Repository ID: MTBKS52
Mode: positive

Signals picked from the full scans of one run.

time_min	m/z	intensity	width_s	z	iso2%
0.95	255.095	3.0e1	3	-	-
0.95	1081.181	2.2e1	4	-	-
0.95	189.033	2.1e1	4	-	-
0.96	414.025	5.1e1	5	-	-
0.96	709.163	4.4e1	3	-	-
0.96	337.069	4.9e1	3	-	-
0.97	836.052	4.7e1	4	-	-
0.97	106.053	1.9e1	2	-	-
0.97	370.053	1.8e1	3	-	-
0.98	673.120	4.7e1	5	-	-
0.98	184.067	1.7e1	4	-	-
0.99	203.049	1.9e1	4	-	-
1.00	496.967	2.1e1	4	-	-
1.00	492.995	1.1e1	5	-	-
1.01	275.985	4.9e1	3	-	-
1.01	397.014	3.1e1	4	-	-
1.01	304.138	1.8e1	5	-	-
1.01	105.114	1.1e1	3	-	-
1.01	384.829	5.7e0	4	-	-
1.03	494.978	5.1e1	4	-	-
1.03	461.177	1.3e1	3	-	-
1.03	229.025	1.2e1	5	-	-
1.04	141.956	1.2e1	4	-	-
1.04	143.035	1.2e1	4	-	-
1.05	577.044	7.8e0	4	-	-
1.06	544.094	6.9e0	2	-	-
1.07	476.131	1.7e1	3	-	-
1.08	299.942	7.1e0	5	-	-
1.09	499.071	2.0e1	5	-	-
1.09	189.033	1.4e1	3	-	-
1.09	139.038	1.2e1	4	-	-
1.09	133.064	1.1e1	4	-	-
1.10	321.945	3.7e1	4	-	-
1.10	129.018	9.1e0	4	-	-
1.11	261.049	3.8e1	4	-	-
1.11	291.009	1.6e1	7	-	-
1.11	324.954	1.6e1	6	-	-
1.11	530.006	1.5e1	4	-	-
1.11	279.027	1.1e1	5	-	-
1.12	185.005	4.7e1	7	-	-
1.12	367.978	2.0e1	7	-	-
1.12	285.917	6.4e0	3	-	-
1.12	334.954	2.3e1	4	-	-
1.12	231.960	2.2e1	4	-	-
1.12	533.022	1.7e1	5	-	-
1.12	143.952	9.6e0	3	-	-
1.12	379.983	6.1e0	5	-	-
1.13	105.113	1.1e1	4	-	-
1.13	490.149	9.1e0	4	-	-
1.13	116.039	8.0e0	5	-	-
1.14	277.014	4.3e1	3	-	-
1.14	348.048	1.7e1	8	-	-
1.15	277.112	1.8e1	2	-	-
1.15	143.035	1.2e1	3	-	-
1.15	173.039	5.1e0	4	-	-
1.18	102.095	1.0e1	5	-	-
1.18	111.036	1.0e1	5	-	-
1.20	113.967	3.3e1	6	-	-
1.22	128.957	2.4e1	5	-	-
1.22	248.040	7.3e0	4	-	-
1.23	127.045	1.6e1	5	-	-
1.23	277.967	8.2e0	4	-	-
1.23	141.962	3.3e1	5	-	-
1.26	382.058	1.9e1	5	-	-
1.26	494.986	1.8e1	7	-	-
1.26	397.016	1.5e1	4	-	-
1.27	145.054	9.4e0	3	-	-
1.27	202.952	7.1e0	5	-	-
1.28	460.172	1.8e1	5	-	-
1.28	405.971	6.1e0	4	-	-
1.29	396.017	2.4e1	7	-	-
1.29	173.961	7.1e0	4	-	-
1.30	157.016	2.0e1	4	-	-
1.30	356.143	1.7e1	4	-	-
1.30	112.962	7.5e0	6	-	-
1.30	145.047	7.1e0	3	-	-
1.31	172.056	2.1e1	2	-	-
1.31	109.034	1.4e1	3	-	-
1.31	130.094	1.1e1	5	-	-
1.31	138.055	8.1e0	4	-	-
1.31	386.020	6.1e0	5	-	-
1.33	139.024	7.1e0	5	-	-
1.33	134.050	7.1e0	2	-	-
1.34	263.013	3.2e1	4	-	-
1.34	124.042	3.1e1	5	-	-
1.34	407.982	4.6e0	4	-	-
1.34	111.031	1.1e1	5	-	-
1.36	322.065	1.4e1	4	-	-
1.36	145.043	6.1e0	4	-	-
1.38	227.013	4.3e1	5	-	-
1.38	189.036	1.8e1	9	-	-
1.40	141.960	3.9e1	14	-	-
1.40	169.013	3.7e1	5	-	-
1.41	158.963	3.6e1	13	-	-
1.41	113.970	3.4e1	11	-	-
1.41	404.943	6.0e0	2	-	-
1.42	111.029	7.4e0	3	-	-
1.42	260.953	6.1e0	4	-	-
1.42	392.942	5.1e0	3	-	-
1.42	347.933	4.8e0	5	-	-
